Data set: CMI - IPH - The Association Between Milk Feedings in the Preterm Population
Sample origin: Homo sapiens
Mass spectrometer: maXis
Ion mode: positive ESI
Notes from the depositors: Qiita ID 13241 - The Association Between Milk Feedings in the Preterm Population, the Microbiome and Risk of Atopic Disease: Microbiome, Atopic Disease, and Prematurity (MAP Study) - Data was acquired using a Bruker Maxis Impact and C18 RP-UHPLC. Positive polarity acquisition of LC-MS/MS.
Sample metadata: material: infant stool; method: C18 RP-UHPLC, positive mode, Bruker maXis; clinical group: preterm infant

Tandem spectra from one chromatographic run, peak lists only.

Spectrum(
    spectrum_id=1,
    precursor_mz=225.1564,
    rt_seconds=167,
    mz=[85.0312, 95.0613, 96.0681, 109.0757, 136.0959, 151.1251, 179.1547, 181.0517, 207.1487, 208.1508, 225.1580],
    rel=[4, 9, 33, 6, 5, 4, 13, 10, 100, 10, 19]
)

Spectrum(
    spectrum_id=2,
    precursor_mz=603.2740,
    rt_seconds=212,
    mz=[227.0612, 245.0717, 246.0754, 263.0824, 264.0864, 281.0936, 415.1675, 416.1714, 417.1718, 433.1775],
    rel=[19, 40, 4, 61, 6, 4, 100, 23, 4, 6]
)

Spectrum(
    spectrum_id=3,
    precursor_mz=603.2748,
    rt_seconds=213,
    mz=[181.0514, 227.0616, 245.0718, 246.0757, 263.0828, 264.0854, 281.0940, 337.1092, 365.1385, 415.1673, 416.1725, 417.1728, 433.1786],
    rel=[10, 27, 49, 5, 79, 11, 5, 5, 4, 100, 22, 4, 8]
)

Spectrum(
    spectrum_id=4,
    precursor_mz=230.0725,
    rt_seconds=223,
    mz=[77.0407, 95.0502, 105.0350, 106.0379, 147.9843, 149.0613, 150.0642, 160.9930, 165.9953, 179.0035, 184.0076, 197.0145, 202.0175, 215.0250],
    rel=[9, 3, 100, 6, 5, 44, 5, 26, 7, 33, 5, 38, 4, 35]
)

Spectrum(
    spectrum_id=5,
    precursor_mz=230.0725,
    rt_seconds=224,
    mz=[77.0401, 91.0554, 105.0351, 106.0371, 145.0167, 147.9840, 149.0613, 150.0634, 160.9923, 163.0298, 165.9998, 179.0041, 197.0136, 215.0255],
    rel=[6, 4, 100, 9, 4, 4, 64, 5, 14, 7, 4, 18, 25, 19]
)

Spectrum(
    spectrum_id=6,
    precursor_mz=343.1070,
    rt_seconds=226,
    mz=[77.0406, 99.0452, 105.0349, 106.0388, 107.0492, 125.0986, 149.0958, 163.0774, 181.0514, 211.0701, 229.0783, 238.1009, 247.0858, 291.1230],
    rel=[5, 5, 100, 4, 5, 4, 6, 76, 17, 6, 6, 5, 6, 4]
)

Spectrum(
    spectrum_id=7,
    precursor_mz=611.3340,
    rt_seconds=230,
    mz=[89.0608, 133.0873, 261.1314, 305.1619, 337.1072, 349.1868, 365.1411, 437.2413, 481.2718, 608.3238, 608.8257, 609.3249, 609.8294, 611.3330],
    rel=[8, 12, 6, 5, 6, 6, 5, 11, 5, 61, 36, 20, 5, 100]
)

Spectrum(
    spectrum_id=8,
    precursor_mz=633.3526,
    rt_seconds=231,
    mz=[89.0611, 133.0878, 261.1341, 305.1584, 349.1866, 393.2138, 437.2409, 481.2657, 608.3229, 630.3376, 630.8386, 631.3409, 631.8364, 633.3445],
    rel=[6, 8, 3, 3, 5, 5, 7, 4, 3, 58, 31, 18, 3, 100]
)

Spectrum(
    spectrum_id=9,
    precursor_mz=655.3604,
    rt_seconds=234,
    mz=[89.0610, 133.0872, 305.1623, 337.1081, 338.1133, 349.1874, 393.2121, 437.2397, 481.2688, 525.2931, 652.3493, 652.8519, 653.3520, 655.3592],
    rel=[11, 13, 5, 10, 13, 5, 7, 5, 6, 4, 31, 23, 13, 100]
)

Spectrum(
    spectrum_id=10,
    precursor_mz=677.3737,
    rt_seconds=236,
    mz=[89.0609, 133.0878, 177.1145, 337.1089, 365.1399, 366.1458, 393.2160, 437.2407, 481.2681, 674.3628, 674.8654, 675.3669, 675.8663, 677.3723],
    rel=[7, 10, 4, 12, 24, 5, 6, 6, 7, 31, 22, 11, 5, 100]
)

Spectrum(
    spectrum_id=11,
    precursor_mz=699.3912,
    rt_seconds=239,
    mz=[89.0613, 133.0877, 137.0610, 155.0711, 177.1135, 181.0526, 199.0993, 287.1508, 349.1863, 525.2922, 696.3778, 696.8800, 697.3864, 699.3865],
    rel=[24, 43, 7, 6, 11, 6, 5, 7, 6, 7, 38, 24, 10, 100]
)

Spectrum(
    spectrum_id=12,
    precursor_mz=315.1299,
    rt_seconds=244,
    mz=[105.0353, 107.0509, 149.0618, 150.0639, 182.9979],
    rel=[56, 5, 100, 10, 3]
)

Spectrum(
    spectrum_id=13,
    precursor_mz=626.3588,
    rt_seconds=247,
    mz=[133.0875, 325.2040, 337.1094, 478.9963, 540.0149, 541.0181, 559.0291, 622.0413, 623.0408, 624.0427, 626.3579],
    rel=[3, 10, 5, 4, 3, 11, 4, 4, 100, 24, 28]
)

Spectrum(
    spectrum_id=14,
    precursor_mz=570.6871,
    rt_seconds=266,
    mz=[89.0616, 102.0686, 124.0838, 133.0888, 144.0786, 154.9336, 172.9417, 177.1152, 199.1249, 233.0825, 261.1133, 337.1088, 338.1102, 365.1410],
    rel=[18, 7, 6, 34, 6, 5, 5, 5, 6, 7, 33, 100, 7, 10]
)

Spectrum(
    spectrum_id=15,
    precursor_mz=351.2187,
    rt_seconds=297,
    mz=[81.0723, 105.0357, 139.0069, 211.0690, 229.0742, 231.0936, 247.0868, 257.0723, 269.1114, 276.0912, 285.1047, 349.1955, 349.2372, 351.2174],
    rel=[11, 9, 9, 10, 32, 10, 32, 10, 9, 9, 26, 12, 9, 100]
)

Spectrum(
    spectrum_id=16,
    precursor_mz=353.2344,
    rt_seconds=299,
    mz=[107.0876, 121.0678, 123.0433, 139.0121, 211.0669, 229.0781, 235.0949, 247.0885, 285.1026, 289.0966, 293.1376, 293.2138, 351.2175, 353.2334],
    rel=[5, 4, 5, 5, 5, 9, 6, 18, 6, 4, 4, 4, 53, 100]
)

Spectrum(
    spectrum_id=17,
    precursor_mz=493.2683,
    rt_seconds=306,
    mz=[131.0871, 133.1038, 145.1040, 147.1194, 157.1035, 159.1180, 185.1351, 197.1350, 211.1514, 225.1644, 227.1807, 239.1818, 395.3002, 396.3036],
    rel=[19, 33, 35, 17, 40, 35, 21, 18, 33, 17, 35, 20, 100, 30]
)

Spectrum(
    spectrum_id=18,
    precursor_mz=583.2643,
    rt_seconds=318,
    mz=[123.0426, 159.1184, 209.0798, 235.0986, 267.1550, 297.1269, 298.1316, 337.1092, 338.1104, 343.1722, 365.1402, 558.0230, 580.3604, 583.2629],
    rel=[7, 6, 9, 6, 7, 100, 17, 26, 6, 7, 10, 6, 7, 72]
)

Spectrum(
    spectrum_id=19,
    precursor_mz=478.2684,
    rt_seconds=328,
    mz=[123.0434, 126.0249, 147.1203, 159.1170, 173.0972, 175.1500, 208.0701, 267.1714, 335.2432, 353.2520, 354.2553, 355.2615, 475.2906, 478.2641],
    rel=[4, 5, 4, 6, 5, 5, 4, 4, 8, 100, 25, 7, 6, 15]
)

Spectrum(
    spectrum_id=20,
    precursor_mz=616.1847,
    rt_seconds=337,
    mz=[123.0434, 303.1261, 337.1125, 393.9731, 413.9841, 475.9969, 477.9964, 540.0134, 557.1712, 558.0253, 558.1707, 559.1747, 614.1830, 616.1838],
    rel=[5, 8, 4, 7, 4, 5, 6, 17, 40, 4, 15, 6, 9, 100]
)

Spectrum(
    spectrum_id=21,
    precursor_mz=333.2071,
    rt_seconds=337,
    mz=[105.0354, 133.1039, 149.0115, 149.0616, 150.0664, 151.0671, 157.0172, 160.9918, 175.0267, 197.0184, 275.1271],
    rel=[35, 6, 5, 100, 8, 5, 7, 5, 5, 6, 6]
)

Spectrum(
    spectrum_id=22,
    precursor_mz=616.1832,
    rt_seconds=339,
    mz=[123.0431, 393.9741, 413.9799, 415.9769, 455.9896, 476.0000, 477.9934, 540.0123, 555.1730, 557.1739, 558.0243, 558.1759, 614.1902, 616.1843],
    rel=[8, 9, 7, 6, 8, 7, 17, 28, 6, 42, 12, 25, 11, 100]
)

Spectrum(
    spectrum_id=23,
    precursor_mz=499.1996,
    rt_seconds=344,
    mz=[123.0420, 123.0809, 129.0533, 149.0614, 233.0809, 277.0720, 278.0721, 289.1073, 375.1437, 377.2336, 437.2565, 497.1856, 497.2699, 499.1996],
    rel=[3, 2, 3, 2, 11, 11, 2, 15, 5, 2, 3, 20, 2, 100]
)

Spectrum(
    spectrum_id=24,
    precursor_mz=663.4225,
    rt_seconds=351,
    mz=[229.0765, 247.0882, 269.1091, 273.1027, 287.1209, 335.2242, 351.1891, 353.2030, 354.2068, 369.1993, 370.2032, 371.2134, 387.2097, 663.4228],
    rel=[10, 20, 8, 7, 9, 11, 36, 22, 7, 100, 25, 32, 26, 15]
)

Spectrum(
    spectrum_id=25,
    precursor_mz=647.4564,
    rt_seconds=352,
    mz=[333.2080, 335.2230, 336.2260, 337.1077, 337.2368, 338.1105, 338.2417, 369.2005],
    rel=[3, 100, 22, 29, 13, 5, 4, 3]
)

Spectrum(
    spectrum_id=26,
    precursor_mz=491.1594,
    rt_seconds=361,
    mz=[105.0349, 149.0613, 150.0645, 179.0035, 197.0146, 215.0247, 267.0569, 285.0675, 334.0995, 335.1031, 371.0842, 389.0948, 475.1113, 476.1157],
    rel=[68, 100, 12, 12, 14, 16, 10, 12, 94, 10, 21, 12, 46, 16]
)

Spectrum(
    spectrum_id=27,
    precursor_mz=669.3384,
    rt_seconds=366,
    mz=[149.0618, 337.1087, 338.1094, 353.0821, 353.1658, 353.2018, 355.2200, 356.2215, 371.2140, 373.2309, 374.2341, 391.2420, 392.2469, 669.3416],
    rel=[9, 25, 10, 18, 7, 13, 32, 5, 12, 100, 28, 28, 10, 24]
)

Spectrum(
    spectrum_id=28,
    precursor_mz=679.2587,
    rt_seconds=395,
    mz=[163.0766, 335.1928, 337.1079, 338.1116, 339.1134, 353.2035, 365.1391, 366.1415, 659.3308, 677.3421],
    rel=[4, 9, 100, 24, 4, 7, 69, 17, 4, 4]
)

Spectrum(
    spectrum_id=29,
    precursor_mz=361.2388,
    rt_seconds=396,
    mz=[95.0867, 105.0350, 106.0381, 109.1019, 121.1023, 123.1185, 163.0768, 164.0800, 179.0038, 197.0133, 215.0260, 361.2393],
    rel=[4, 100, 8, 4, 3, 3, 81, 10, 7, 6, 5, 7]
)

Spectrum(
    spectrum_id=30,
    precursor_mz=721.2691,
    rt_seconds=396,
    mz=[163.0775, 164.0798, 365.1393, 366.1440, 377.2678, 379.1186, 380.1227],
    rel=[40, 5, 100, 25, 3, 31, 6]
)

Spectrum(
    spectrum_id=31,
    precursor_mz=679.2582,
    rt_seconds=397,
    mz=[163.0764, 317.1823, 335.1911, 337.1075, 338.1112, 353.2029, 365.1395, 366.1432, 379.1209, 659.3310, 677.3401],
    rel=[7, 4, 13, 100, 23, 13, 85, 15, 3, 9, 8]
)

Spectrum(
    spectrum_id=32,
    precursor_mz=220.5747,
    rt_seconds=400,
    mz=[77.0397, 81.0339, 105.0345, 106.0390, 117.0007, 147.9847, 149.0199, 160.9924, 165.9943, 179.0025, 184.0043, 197.0136, 202.0156, 215.0261],
    rel=[5, 5, 100, 7, 5, 7, 5, 37, 11, 56, 8, 72, 4, 68]
)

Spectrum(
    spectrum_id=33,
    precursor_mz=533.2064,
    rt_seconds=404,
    mz=[105.0347, 163.0770, 164.0804, 215.0251, 301.1118, 319.0526, 362.1307, 381.1045, 399.1154, 400.1192, 503.1429, 504.1452, 521.1533, 522.1570],
    rel=[83, 100, 11, 12, 24, 11, 44, 23, 55, 12, 89, 30, 26, 11]
)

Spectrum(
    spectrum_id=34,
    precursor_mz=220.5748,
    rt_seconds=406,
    mz=[77.0406, 95.0493, 105.0350, 106.0385, 117.0011, 147.9840, 160.9938, 163.0761, 165.9980, 179.0036, 184.0062, 197.0137, 202.0166, 215.0250],
    rel=[6, 4, 100, 8, 4, 5, 30, 6, 14, 50, 11, 47, 7, 68]
)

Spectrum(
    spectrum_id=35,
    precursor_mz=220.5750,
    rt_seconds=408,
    mz=[77.0395, 105.0344, 117.0043, 147.9823, 160.9935, 164.9862, 165.9964, 179.0034, 180.0077, 184.0043, 197.0135, 202.0139, 215.0242],
    rel=[16, 100, 6, 12, 37, 7, 6, 43, 5, 7, 59, 10, 64]
)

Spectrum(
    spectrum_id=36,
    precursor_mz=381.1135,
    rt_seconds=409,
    mz=[83.0883, 105.0348, 123.0829, 163.0778, 261.1081, 319.1981, 337.2065, 338.2132, 351.1887, 355.2191, 369.2024],
    rel=[22, 50, 29, 25, 41, 35, 100, 35, 45, 77, 53]
)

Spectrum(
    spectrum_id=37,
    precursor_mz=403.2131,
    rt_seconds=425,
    mz=[105.0348, 163.0772, 164.0811, 207.0595, 233.0692, 251.0826, 277.0999, 321.1216, 372.2192, 400.3163, 401.1720, 401.2405, 401.3200, 403.2126],
    rel=[20, 22, 1, 2, 4, 3, 2, 1, 4, 4, 1, 13, 1, 100]
)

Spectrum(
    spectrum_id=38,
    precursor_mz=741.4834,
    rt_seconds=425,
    mz=[89.0608, 133.0871, 177.1139, 729.5470, 738.5120, 739.5067, 741.4824],
    rel=[1, 2, 1, 1, 3, 1, 100]
)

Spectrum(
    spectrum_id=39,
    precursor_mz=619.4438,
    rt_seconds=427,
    mz=[331.9569, 351.9616, 393.9740, 413.9801, 415.9771, 455.9931, 457.9896, 475.9983, 477.9932, 540.0112, 541.0159, 558.0224, 617.4300, 619.4451],
    rel=[1, 1, 2, 2, 2, 2, 1, 2, 5, 12, 1, 4, 2, 100]
)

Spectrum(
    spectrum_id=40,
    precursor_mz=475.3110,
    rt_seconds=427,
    mz=[133.0863, 472.3017, 472.8039, 473.3490, 475.3106],
    rel=[5, 9, 10, 100, 35]
)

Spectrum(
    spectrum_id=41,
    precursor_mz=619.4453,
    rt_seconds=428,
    mz=[289.9458, 331.9561, 351.9626, 393.9725, 413.9813, 415.9759, 455.9909, 475.9984, 477.9933, 540.0109, 541.0107, 558.0212, 617.4276, 619.4448],
    rel=[1, 1, 1, 2, 1, 1, 2, 2, 4, 10, 1, 3, 1, 100]
)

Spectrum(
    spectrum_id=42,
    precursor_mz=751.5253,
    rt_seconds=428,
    mz=[751.5244],
    rel=[100]
)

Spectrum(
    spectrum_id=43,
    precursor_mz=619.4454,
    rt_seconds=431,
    mz=[393.9738, 455.9910, 475.9959, 477.9945, 540.0101, 558.0198, 619.4446],
    rel=[1, 1, 1, 1, 3, 1, 100]
)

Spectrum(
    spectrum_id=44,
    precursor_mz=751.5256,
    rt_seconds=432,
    mz=[751.5244],
    rel=[100]
)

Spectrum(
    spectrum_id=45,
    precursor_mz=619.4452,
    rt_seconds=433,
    mz=[393.9739, 455.9905, 475.9981, 477.9925, 540.0106, 558.0222, 619.4451],
    rel=[1, 1, 1, 1, 3, 1, 100]
)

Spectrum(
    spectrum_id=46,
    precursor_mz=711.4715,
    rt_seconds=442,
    mz=[355.2829, 707.5005, 708.5003, 709.5046, 711.4711],
    rel=[1, 3, 20, 5, 100]
)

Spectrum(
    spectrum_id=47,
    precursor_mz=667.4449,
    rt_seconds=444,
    mz=[133.0868, 355.2855, 663.4703, 664.4753, 665.4771, 667.4450],
    rel=[1, 2, 3, 21, 6, 100]
)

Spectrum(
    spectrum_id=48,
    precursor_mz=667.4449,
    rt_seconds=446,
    mz=[89.0619, 121.0675, 133.0870, 355.2824, 365.1362, 451.2336, 663.4739, 664.4089, 664.4731, 665.3913, 665.4763, 667.4426],
    rel=[1, 1, 2, 5, 2, 2, 5, 3, 37, 2, 10, 100]
)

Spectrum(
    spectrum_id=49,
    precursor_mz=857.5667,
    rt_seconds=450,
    mz=[233.1913, 277.2188, 278.2221, 853.5938, 854.6000, 857.5660],
    rel=[1, 1, 1, 1, 2, 100]
)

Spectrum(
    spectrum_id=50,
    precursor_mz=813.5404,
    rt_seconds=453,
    mz=[184.0750, 233.1902, 809.5685, 810.5709, 811.5735, 813.5398],
    rel=[1, 1, 1, 2, 1, 100]
)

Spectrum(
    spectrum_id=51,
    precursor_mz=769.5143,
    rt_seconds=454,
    mz=[765.5376, 766.5438, 767.5426, 769.5137],
    rel=[1, 2, 1, 100]
)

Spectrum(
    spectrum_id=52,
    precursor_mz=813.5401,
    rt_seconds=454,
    mz=[184.0754, 277.2182, 809.5715, 810.5683, 811.4504, 811.5705, 813.5403],
    rel=[2, 1, 2, 4, 1, 1, 100]
)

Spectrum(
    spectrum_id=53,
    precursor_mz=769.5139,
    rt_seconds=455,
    mz=[766.5411, 767.5422, 769.5135],
    rel=[2, 1, 100]
)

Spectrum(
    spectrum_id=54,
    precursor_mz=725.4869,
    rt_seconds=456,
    mz=[722.5156, 723.5158, 725.4871],
    rel=[3, 1, 100]
)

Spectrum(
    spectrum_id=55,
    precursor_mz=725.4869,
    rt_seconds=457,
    mz=[722.5176, 723.5222, 725.4866],
    rel=[2, 1, 100]
)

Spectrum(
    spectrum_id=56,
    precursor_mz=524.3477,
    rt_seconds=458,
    mz=[89.0612, 121.0657, 133.0871, 147.0822, 165.0914, 233.1922, 277.2181, 363.1805, 407.2070, 408.2115, 451.2330, 452.2373, 495.2582, 496.2636],
    rel=[26, 19, 27, 24, 18, 46, 35, 39, 77, 20, 100, 20, 40, 16]
)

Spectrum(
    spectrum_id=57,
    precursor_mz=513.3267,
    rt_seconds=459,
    mz=[121.0655, 165.0920, 233.1914, 277.2162, 363.1817, 407.2071, 408.2094, 451.2357, 495.2578, 496.2645, 510.3186, 510.8183, 511.3242, 513.3253],
    rel=[5, 2, 5, 2, 5, 6, 3, 7, 7, 2, 10, 8, 4, 100]
)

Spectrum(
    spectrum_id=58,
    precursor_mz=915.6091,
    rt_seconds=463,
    mz=[133.0886, 233.1916, 277.2175, 278.2205, 912.6604, 915.6091],
    rel=[1, 1, 1, 1, 1, 100]
)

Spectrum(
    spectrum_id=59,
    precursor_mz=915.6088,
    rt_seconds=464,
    mz=[233.1932, 277.2185, 278.2221, 912.6506, 915.6088],
    rel=[1, 1, 1, 1, 100]
)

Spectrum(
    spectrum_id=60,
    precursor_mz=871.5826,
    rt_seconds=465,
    mz=[233.1930, 277.2177, 278.2216, 871.5824],
    rel=[1, 1, 1, 100]
)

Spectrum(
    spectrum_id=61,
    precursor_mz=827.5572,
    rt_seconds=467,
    mz=[233.1904, 277.2190, 278.2207, 824.5890, 827.5551],
    rel=[1, 1, 1, 1, 100]
)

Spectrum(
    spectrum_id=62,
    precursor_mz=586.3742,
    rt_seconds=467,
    mz=[121.0649, 133.0864, 233.1910, 277.2175, 363.1806, 407.2047, 451.2346, 452.2371, 495.2590, 496.2653, 583.3629, 583.8751, 584.3680, 586.3724],
    rel=[4, 2, 4, 2, 2, 7, 6, 3, 4, 2, 6, 3, 3, 100]
)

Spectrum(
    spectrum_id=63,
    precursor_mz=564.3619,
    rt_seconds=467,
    mz=[121.0657, 147.0821, 165.0913, 233.1914, 277.2153, 363.1812, 407.2055, 451.2359, 495.2602, 561.3514, 561.4215, 561.8531, 562.3588, 564.3592],
    rel=[5, 2, 2, 4, 2, 3, 6, 7, 3, 7, 3, 5, 3, 100]
)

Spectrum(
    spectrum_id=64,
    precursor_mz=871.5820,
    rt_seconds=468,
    mz=[123.0428, 181.0823, 209.0778, 211.0965, 233.1895, 277.2169, 278.2213, 279.1173, 395.3700, 867.6013, 868.5167, 868.6327, 869.5120, 871.5826],
    rel=[1, 1, 1, 1, 1, 1, 1, 1, 1, 1, 1, 1, 1, 100]
)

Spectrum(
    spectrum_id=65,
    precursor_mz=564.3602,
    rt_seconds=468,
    mz=[121.0652, 165.0921, 233.1932, 277.2171, 363.1799, 407.2082, 451.2332, 452.2366, 495.2607, 539.2845, 561.3512, 561.4208, 561.8511, 564.3604],
    rel=[4, 2, 4, 3, 3, 6, 9, 2, 4, 3, 5, 3, 4, 100]
)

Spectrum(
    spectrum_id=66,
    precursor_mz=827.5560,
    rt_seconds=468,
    mz=[233.1888, 824.5881, 827.5558],
    rel=[1, 1, 100]
)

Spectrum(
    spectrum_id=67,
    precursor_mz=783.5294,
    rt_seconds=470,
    mz=[184.0763, 277.2171, 781.4782, 783.5289],
    rel=[2, 1, 1, 100]
)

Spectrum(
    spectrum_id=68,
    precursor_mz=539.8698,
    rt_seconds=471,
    mz=[121.0654, 133.0878, 137.0561, 147.0810, 165.0905, 233.1921, 277.2158, 363.1819, 364.1856, 407.2071, 408.2100, 451.2314, 452.2377, 495.2607],
    rel=[91, 32, 20, 23, 35, 85, 56, 34, 22, 67, 43, 100, 24, 60]
)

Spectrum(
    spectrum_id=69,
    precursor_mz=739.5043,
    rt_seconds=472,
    mz=[123.0434, 137.0576, 411.3665, 736.5299, 737.4876, 739.5042],
    rel=[1, 1, 1, 1, 1, 100]
)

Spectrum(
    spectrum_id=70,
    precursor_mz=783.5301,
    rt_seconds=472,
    mz=[123.0429, 137.0599, 184.0757, 195.0987, 233.1888, 277.2118, 411.3682, 721.4515, 780.5602, 781.4790, 783.5309],
    rel=[1, 1, 4, 1, 1, 1, 1, 1, 1, 2, 100]
)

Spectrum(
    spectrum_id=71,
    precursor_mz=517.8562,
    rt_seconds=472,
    mz=[121.0675, 123.0424, 147.0831, 165.0930, 197.0782, 233.1915, 277.2177, 363.1831, 407.2086, 451.2336, 452.2362, 495.2634, 496.2641, 515.3939],
    rel=[12, 5, 8, 6, 6, 9, 8, 8, 16, 23, 7, 11, 6, 100]
)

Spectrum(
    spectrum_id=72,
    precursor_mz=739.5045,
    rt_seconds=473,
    mz=[123.0446, 411.3671, 736.5342, 737.4780, 739.5045],
    rel=[1, 1, 1, 1, 100]
)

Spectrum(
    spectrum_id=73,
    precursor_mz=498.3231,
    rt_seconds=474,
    mz=[121.0660, 123.0427, 133.0871, 147.0823, 165.0931, 233.1920, 237.1088, 407.2080, 451.2367, 495.2625, 495.3122, 495.8138, 496.3095, 498.3217],
    rel=[12, 4, 3, 3, 5, 3, 3, 7, 4, 5, 10, 13, 3, 100]
)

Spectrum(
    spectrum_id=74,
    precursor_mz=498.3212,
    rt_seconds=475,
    mz=[121.0661, 123.0435, 123.0814, 165.0928, 181.0855, 233.1905, 407.2060, 451.2336, 495.2604, 495.3107, 495.8111, 496.2611, 496.3119, 498.3209],
    rel=[5, 3, 3, 3, 3, 3, 5, 8, 5, 10, 10, 3, 3, 100]
)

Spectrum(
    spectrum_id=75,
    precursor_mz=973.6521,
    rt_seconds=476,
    mz=[123.0434, 131.0703, 233.1911, 277.2165, 278.2213, 411.3689, 644.4500, 969.7062, 970.7033, 973.6512],
    rel=[1, 1, 1, 2, 1, 1, 1, 1, 1, 100]
)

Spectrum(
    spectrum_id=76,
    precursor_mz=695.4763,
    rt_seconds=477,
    mz=[123.0424, 137.0584, 181.0841, 195.0991, 209.0785, 337.1075, 351.1832, 365.1389, 633.3973, 635.4206, 692.4993, 693.4286, 693.5092, 695.4764],
    rel=[1, 1, 1, 1, 1, 1, 1, 1, 1, 1, 1, 2, 1, 100]
)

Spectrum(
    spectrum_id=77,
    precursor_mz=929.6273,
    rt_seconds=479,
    mz=[131.0720, 137.0575, 197.0813, 233.1911, 234.1984, 277.2160, 925.6791, 926.6772, 929.6252],
    rel=[1, 1, 1, 1, 1, 2, 1, 1, 100]
)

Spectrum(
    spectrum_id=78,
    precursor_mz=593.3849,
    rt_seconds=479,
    mz=[121.0660, 233.1932, 277.2190, 393.3566, 407.2081, 411.3663, 412.3697, 413.3758, 451.2352, 590.3727, 590.4373, 590.8707, 591.4357, 593.3817],
    rel=[4, 4, 3, 4, 4, 63, 17, 3, 6, 6, 12, 3, 3, 100]
)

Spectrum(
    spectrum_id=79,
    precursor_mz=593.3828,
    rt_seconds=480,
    mz=[121.0650, 233.1921, 277.2180, 363.1810, 393.3525, 407.2107, 411.3658, 412.3678, 413.3747, 451.2354, 495.2617, 590.3735, 590.4401, 593.3812],
    rel=[3, 5, 3, 3, 3, 6, 64, 21, 4, 8, 5, 4, 8, 100]
)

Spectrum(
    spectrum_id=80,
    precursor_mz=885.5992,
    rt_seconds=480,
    mz=[233.1914, 277.2200, 278.2204, 885.5989],
    rel=[1, 1, 1, 100]
)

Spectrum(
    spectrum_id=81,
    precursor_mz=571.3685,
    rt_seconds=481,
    mz=[121.0653, 123.0436, 133.0863, 165.0922, 233.1932, 277.2179, 363.1808, 407.2071, 451.2345, 495.2608, 568.3574, 568.8616, 569.3691, 571.3677],
    rel=[6, 3, 2, 3, 5, 3, 2, 6, 7, 5, 4, 2, 2, 100]
)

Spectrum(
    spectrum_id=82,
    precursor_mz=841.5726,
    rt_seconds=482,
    mz=[123.0427, 137.0582, 277.2192, 278.2216, 841.5723],
    rel=[1, 1, 1, 1, 100]
)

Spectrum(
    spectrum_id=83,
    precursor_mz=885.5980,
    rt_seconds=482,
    mz=[145.0522, 165.0962, 181.0851, 195.1016, 223.0956, 233.1880, 234.1961, 255.1276, 277.2181, 311.1534, 353.1573, 381.1902, 883.4769, 885.5988],
    rel=[1, 1, 1, 1, 1, 1, 1, 1, 2, 1, 1, 1, 1, 100]
)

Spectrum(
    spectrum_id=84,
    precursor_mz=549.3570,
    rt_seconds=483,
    mz=[121.0653, 165.0919, 233.1899, 277.2166, 363.1809, 407.2076, 451.2334, 452.2378, 495.2612, 539.2870, 546.3462, 546.8458, 547.3543, 549.3554],
    rel=[4, 3, 3, 2, 3, 5, 7, 2, 3, 2, 4, 5, 3, 100]
)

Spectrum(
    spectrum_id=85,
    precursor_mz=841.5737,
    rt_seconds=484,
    mz=[123.0441, 137.0592, 233.1915, 253.1054, 277.2185, 278.2225, 425.2882, 839.4924, 841.5720],
    rel=[1, 1, 1, 1, 1, 1, 1, 1, 100]
)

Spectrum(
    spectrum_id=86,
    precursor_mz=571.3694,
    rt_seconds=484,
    mz=[121.0646, 123.0424, 133.0866, 181.0858, 193.0858, 209.0776, 233.1906, 237.1103, 253.1061, 255.1250, 407.2101, 451.2375, 569.4066, 571.3683],
    rel=[7, 8, 6, 4, 5, 5, 4, 6, 6, 4, 8, 3, 11, 100]
)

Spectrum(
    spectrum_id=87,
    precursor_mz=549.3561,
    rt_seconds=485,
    mz=[121.0646, 123.0420, 179.0691, 233.1920, 277.2185, 363.1792, 407.2072, 451.2366, 493.2889, 495.2608, 546.3488, 546.4114, 547.4112, 549.3537],
    rel=[2, 3, 2, 2, 2, 4, 4, 9, 2, 3, 3, 3, 2, 100]
)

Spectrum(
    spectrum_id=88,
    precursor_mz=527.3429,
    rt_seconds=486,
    mz=[121.0656, 123.0820, 137.0577, 147.0815, 233.1906, 407.2076, 408.2155, 451.2358, 452.2375, 495.2604, 524.3338, 524.8311, 525.3408, 527.3417],
    rel=[7, 3, 2, 3, 3, 4, 2, 6, 2, 7, 4, 3, 2, 100]
)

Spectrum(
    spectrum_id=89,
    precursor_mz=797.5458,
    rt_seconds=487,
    mz=[121.0649, 123.0425, 137.0574, 184.0755, 209.0820, 233.1938, 237.1106, 793.5786, 794.4391, 794.5767, 795.4474, 795.4987, 795.5739, 797.5453],
    rel=[1, 1, 1, 2, 1, 1, 1, 1, 1, 3, 1, 1, 1, 100]
)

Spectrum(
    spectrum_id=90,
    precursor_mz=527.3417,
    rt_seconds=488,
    mz=[121.0644, 123.0416, 181.0834, 195.1008, 197.0815, 209.0830, 363.1841, 407.2050, 451.2330, 495.2612, 524.3338, 524.8312, 525.3814, 527.3408],
    rel=[9, 6, 4, 4, 5, 5, 7, 7, 5, 6, 6, 4, 5, 100]
)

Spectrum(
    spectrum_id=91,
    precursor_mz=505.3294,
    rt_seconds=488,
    mz=[121.0659, 121.1022, 123.0819, 147.0836, 165.0917, 233.1892, 363.1807, 407.2105, 451.2315, 452.2383, 502.3208, 502.8218, 503.3295, 505.3279],
    rel=[7, 3, 3, 4, 3, 4, 4, 5, 12, 3, 6, 4, 4, 100]
)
